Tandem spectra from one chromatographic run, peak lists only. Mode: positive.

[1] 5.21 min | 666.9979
183.1708:3 186.9592:3 191.9111:3 225.9621:3 228.9858:4 248.9121:3 262.9471:3 289.9541:3 351.9700:3 365.8425:3 369.0546:3 387.1695:3 393.9704:5 397.2351:3 402.1150:3 402.7331:3 415.0159:3 448.8981:3 455.9809:5 456.0183:3 457.0334:3 475.9997:3 477.7932:3 477.9834:3 509.7324:3 514.9921:3 539.9937:13 558.0060:4 561.8095:3 583.3168:3 591.8206:3 609.7551:3 622.0289:100 622.1301:5 623.0308:19 629.3922:3

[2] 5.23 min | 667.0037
125.9912:2 134.9977:2 200.0163:2 211.2025:4 216.9522:2 225.8306:3 245.9323:3 312.9734:4 353.1979:2 353.9642:2 357.8003:3 384.9627:3 393.7326:3 400.9757:2 404.8099:3 413.9758:4 415.9710:5 439.0597:2 449.3151:2 453.7967:3 468.9619:3 477.9816:11 478.0669:3 503.2323:2 540.0065:10 541.0158:2 558.0128:3 569.2213:3 573.0692:2 584.7434:3 606.3483:2 619.8735:2 622.0275:100 623.0286:22 624.0287:4 640.0236:3

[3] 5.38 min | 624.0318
331.9525:2 393.9689:3 413.9755:3 415.9709:2 455.9868:3 475.9922:3 477.9878:5 540.0060:14 558.0151:5 622.0287:100 624.0304:2

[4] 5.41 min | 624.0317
331.9530:2 393.9680:3 413.9760:3 455.9875:3 475.9922:3 477.9877:6 540.0049:13 558.0156:5 622.0286:100 624.0334:3

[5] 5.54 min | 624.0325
331.9529:2 393.9700:4 413.9763:3 415.9720:2 455.9859:3 475.9914:3 477.9875:6 540.0056:14 541.0085:3 558.0141:4 622.0291:100 624.0316:3

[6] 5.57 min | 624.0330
393.9692:3 413.9761:2 455.9851:3 475.9919:3 477.9887:6 540.0043:12 558.0147:5 622.0289:100

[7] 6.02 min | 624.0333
393.9699:3 413.9753:3 455.9862:3 475.9933:3 477.9894:5 540.0051:13 558.0154:5 622.0292:100

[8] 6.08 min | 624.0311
393.9703:3 413.9754:2 415.9706:2 455.9861:3 475.9927:4 477.9879:6 540.0050:12 541.0057:3 558.0153:5 622.0288:100 624.0303:3

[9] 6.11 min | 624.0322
393.9706:4 413.9754:2 455.9858:3 475.9928:3 477.9886:5 540.0056:15 541.0076:2 558.0157:5 622.0289:100 624.0312:3

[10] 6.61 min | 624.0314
393.9696:3 413.9753:2 415.9709:2 455.9846:3 475.9911:3 477.9885:5 540.0053:12 558.0141:4 622.0289:100 624.0328:3

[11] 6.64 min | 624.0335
393.9705:4 413.9752:3 415.9708:2 455.9865:3 475.9938:3 477.9883:6 540.0050:15 558.0153:5 622.0290:100 624.0347:3

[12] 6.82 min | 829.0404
93.9081:23 102.0576:31 120.0793:100 129.1024:66 144.0742:19 159.0912:24 181.0919:25 186.1269:20 187.1432:26 203.1066:21 215.0892:22 215.1408:32 216.0935:37 228.1325:19 239.1223:20 240.1341:25 242.1462:22 243.1310:49 268.1339:24 274.1259:21 366.1735:20 416.2764:19 424.1446:21 453.3186:24 468.2346:21 485.2697:21 622.0261:29 671.3297:25 686.3746:20 687.2706:22 692.8840:20 716.4400:21 717.4864:19 746.4067:25 772.9755:43 823.5107:23

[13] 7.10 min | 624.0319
393.9703:4 415.9697:2 455.9856:3 475.9914:4 477.9868:6 540.0049:16 558.0163:5 622.0291:100 624.0332:3

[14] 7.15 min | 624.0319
331.9536:2 393.9690:3 415.9712:3 455.9870:2 475.9933:2 477.9882:5 540.0042:13 558.0138:4 622.0291:100 624.0314:3

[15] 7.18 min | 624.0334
393.9695:3 413.9761:2 415.9719:2 455.9857:3 475.9931:4 477.9888:6 540.0049:13 558.0140:5 622.0294:100 624.0328:2

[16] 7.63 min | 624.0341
393.9694:4 413.9749:3 455.9865:3 475.9909:3 477.9886:5 540.0049:12 558.0139:5 622.0292:100 624.0319:2

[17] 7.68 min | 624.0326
331.9518:3 393.9706:3 415.9720:2 455.9873:2 475.9910:4 477.9884:5 540.0052:12 558.0150:5 622.0289:100 624.0348:2

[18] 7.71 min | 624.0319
393.9698:4 413.9753:2 415.9691:2 455.9867:3 475.9931:4 477.9886:5 540.0050:14 558.0150:5 622.0288:100 624.0319:3

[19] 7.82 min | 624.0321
393.9702:4 415.9721:2 455.9868:3 475.9925:3 477.9878:5 540.0052:14 558.0154:5 622.0286:100 624.0309:3

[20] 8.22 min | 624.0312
331.9525:2 393.9695:3 415.9714:2 455.9857:3 475.9934:3 477.9883:6 540.0052:13 558.0151:5 622.0291:100 624.0299:2

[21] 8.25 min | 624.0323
393.9692:3 415.9723:3 455.9868:4 475.9917:4 477.9892:6 540.0049:12 558.0159:5 622.0289:100 624.0301:3

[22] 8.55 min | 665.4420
45.0645:4 103.0022:4 133.9329:5 201.0157:4 270.9461:5 305.2121:4 308.9461:4 330.0662:5 338.1502:6 356.9250:4 361.9333:5 378.0676:4 416.9662:4 417.7906:4 421.0917:4 475.9995:4 476.7903:6 477.9968:8 485.7690:4 488.6823:4 495.9995:4 502.7780:6 514.1447:4 516.7260:5 523.1531:4 524.6181:5 524.6545:4 536.8677:6 540.0037:6 553.5950:5 557.6338:4 586.5766:4 622.0289:100 623.0334:13 624.0356:5 665.4421:30

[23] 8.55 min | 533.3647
109.1018:9 116.9471:8 129.0982:8 131.0842:8 139.1143:11 163.1178:9 169.0505:8 174.9787:10 177.0700:9 178.9583:8 202.8656:9 224.9772:8 227.8246:9 259.0967:11 299.8738:9 351.7241:8 363.2278:8 367.7884:9 367.9215:10 379.8631:10 384.7797:8 386.7865:8 399.0081:10 404.7383:8 411.6942:8 421.7695:8 423.7394:14 426.2801:14 429.7015:9 435.7219:8 447.8882:8 466.7566:9 477.1549:11 480.7308:8 491.8204:8 533.3644:100

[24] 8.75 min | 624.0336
393.9713:3 415.9716:2 455.9854:3 475.9923:4 477.9900:6 540.0055:13 558.0159:4 622.0292:100 624.0339:2

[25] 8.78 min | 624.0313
393.9696:4 455.9861:3 475.9922:3 477.9880:6 540.0052:12 558.0160:5 622.0291:100 624.0296:3

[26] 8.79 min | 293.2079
97.9902:14 113.8785:10 115.9634:100 116.9729:9 117.9603:48 119.9550:11 124.9492:11 133.9714:11 134.9793:9 140.9933:10 149.0918:10 159.0085:13 161.8711:10 162.8387:11 171.1191:9 183.0337:11 186.9158:10 190.8387:10 208.8778:13 209.8759:9 211.9469:10 212.8959:11 213.8890:10 213.9430:10 217.8609:14 222.8356:9 226.9762:10 228.8668:10 229.9557:12 231.9485:9 248.0849:12 249.0031:13 259.0551:10 275.2030:11 276.9270:11 284.7819:9

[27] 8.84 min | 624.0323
331.9525:3 393.9704:4 413.9765:2 415.9720:2 455.9861:4 475.9926:3 477.9875:7 540.0049:16 558.0150:5 622.0295:100 624.0329:2

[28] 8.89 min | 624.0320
331.9538:2 393.9699:4 413.9754:3 415.9721:2 455.9866:3 475.9929:3 477.9886:6 540.0048:14 558.0156:5 622.0286:100 624.0313:3

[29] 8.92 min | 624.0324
331.9529:2 393.9693:3 413.9768:2 415.9721:2 455.9868:3 475.9926:4 477.9882:6 540.0055:14 558.0145:6 622.0292:100 624.0313:3

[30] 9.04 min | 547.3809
143.9025:4 152.0554:8 194.9522:3 195.1215:4 196.9500:5 220.9850:3 233.8343:5 238.0171:3 262.1324:4 262.9151:3 279.1113:4 289.0479:3 292.8453:3 327.0864:4 339.7751:3 347.7614:4 349.1826:4 361.3663:4 374.8588:5 378.6979:4 384.7226:4 395.8816:4 415.8143:5 421.9573:4 424.4886:4 427.1918:3 436.7100:4 450.7703:5 475.7232:4 477.9021:4 484.6744:5 509.8539:4 523.6579:5 534.7144:4 536.8033:3 547.3810:100

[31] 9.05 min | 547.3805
117.9618:6 123.9602:6 124.9959:8 135.1064:6 161.9749:6 166.0632:6 172.9860:6 176.0215:6 184.8670:5 191.0227:7 204.9265:6 232.0807:6 241.1029:7 292.8759:6 293.9621:6 296.3047:8 302.8967:6 322.9581:5 323.1617:5 329.1568:6 334.8721:6 336.9487:6 337.1202:5 347.7503:6 365.8731:7 373.7205:6 398.9526:6 427.7657:6 445.7539:7 462.4934:5 475.2897:7 480.6654:6 506.8152:7 524.7410:6 544.8837:5 547.3800:100

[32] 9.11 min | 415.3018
115.9796:9 140.8924:9 141.9562:9 156.9622:9 163.9058:9 170.0003:8 175.9845:8 176.9139:8 185.8629:8 191.8808:10 196.9918:8 197.8604:7 199.9237:9 208.8836:7 211.0640:9 226.9028:8 245.0915:8 258.8792:9 267.7979:9 267.9735:11 274.8767:8 291.8426:9 295.2551:10 303.0385:7 305.8479:8 311.8123:11 316.7723:8 321.8374:7 325.8473:10 353.7734:10 365.7704:9 366.2305:11 366.7823:9 373.7204:8 391.7436:10 415.3021:100

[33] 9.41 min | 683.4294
136.1736:11 139.9267:9 159.0912:9 166.1068:10 174.9524:10 189.1625:11 196.9444:11 227.8395:9 240.1008:10 251.0400:12 251.2351:12 273.7837:9 277.9568:11 313.1002:12 318.9128:12 340.8641:9 354.9074:11 373.9587:9 467.2463:13 467.8136:11 527.1160:12 559.5834:9 573.6978:9 589.2466:15 597.7112:9 608.6416:9 619.6265:11 622.0364:27 623.0264:13 662.7511:10 664.1385:12 672.5611:10 674.5576:8 680.4714:9 681.3998:9 683.4321:100

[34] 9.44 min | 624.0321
393.9693:3 413.9778:3 455.9857:3 475.9931:3 477.9879:5 540.0048:14 558.0159:4 622.0294:100

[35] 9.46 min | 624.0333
331.9517:2 393.9688:4 413.9751:2 455.9867:3 475.9923:2 477.9885:6 540.0049:11 558.0151:4 622.0291:100 624.0339:2

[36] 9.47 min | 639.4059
149.0239:8 165.0887:8 256.8109:9 259.0072:7 279.9355:8 291.0825:8 301.1512:15 310.1597:10 336.8757:10 353.9756:10 375.0589:9 392.1647:8 395.9804:8 400.9123:8 420.8596:9 438.8102:7 442.8083:9 454.2163:9 458.7903:9 462.8183:9 463.7039:9 486.7508:9 518.3041:8 520.0343:9 521.9989:9 526.8696:9 528.9247:8 540.0457:8 554.3014:10 573.7787:9 580.2390:8 587.6603:10 622.0137:10 630.1107:7 637.3515:8 639.4075:100

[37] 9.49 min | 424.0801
105.0349:12 121.0269:12 149.0232:100 149.9761:19 150.0291:10 157.0220:8 163.9603:8 165.9740:11 167.9881:23 177.9696:25 181.9654:17 193.9668:11 195.9774:17 199.8506:8 204.0312:8 204.9622:16 206.0053:8 206.9928:8 208.9852:9 216.9793:10 219.9649:10 221.9613:49 222.9625:10 237.0286:10 239.9719:34 240.9775:11 241.9741:10 248.9488:20 253.0121:9 266.9594:36 278.0220:10 296.0686:10 313.1987:10 324.3235:11 366.0480:8 371.7097:8

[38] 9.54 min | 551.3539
135.9232:6 139.9784:6 156.8984:6 175.9713:7 178.9955:6 188.0753:7 216.8001:6 224.9354:6 225.0487:6 240.9207:6 270.8871:7 271.0442:5 294.8487:8 301.1452:10 322.9223:6 343.2316:7 346.7908:5 349.8923:5 369.7652:6 387.6782:6 389.0571:6 401.8281:9 403.8509:7 414.7002:6 418.1643:8 424.9226:11 434.1267:6 434.7928:6 441.6920:5 445.6738:6 452.5190:5 478.2061:6 481.7161:6 510.7472:7 528.5407:10 551.3526:100

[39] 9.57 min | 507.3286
128.9739:10 142.0627:19 149.0141:10 155.0653:20 155.8807:9 185.9685:9 217.1045:12 238.7627:8 243.1179:14 252.8792:11 265.9276:9 266.7921:9 274.0994:13 308.7782:13 317.8273:10 320.9107:11 324.0125:10 333.0992:8 340.8052:8 346.7611:10 356.0691:8 359.3058:8 359.8109:11 368.9323:9 397.9524:9 405.8185:10 407.7669:9 419.8120:8 423.1665:12 436.9340:11 466.7563:8 475.7418:9 480.7392:9 493.7042:10 505.3419:10 507.3287:100

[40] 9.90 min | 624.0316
331.9526:3 351.9586:2 393.9702:4 413.9742:3 455.9858:3 475.9929:3 477.9874:7 540.0056:14 558.0143:5 622.0290:100 624.0309:2

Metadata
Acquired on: maXis
This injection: run type: blank; method: aqueous extract, maXis
Study: Human dataset
MassIVE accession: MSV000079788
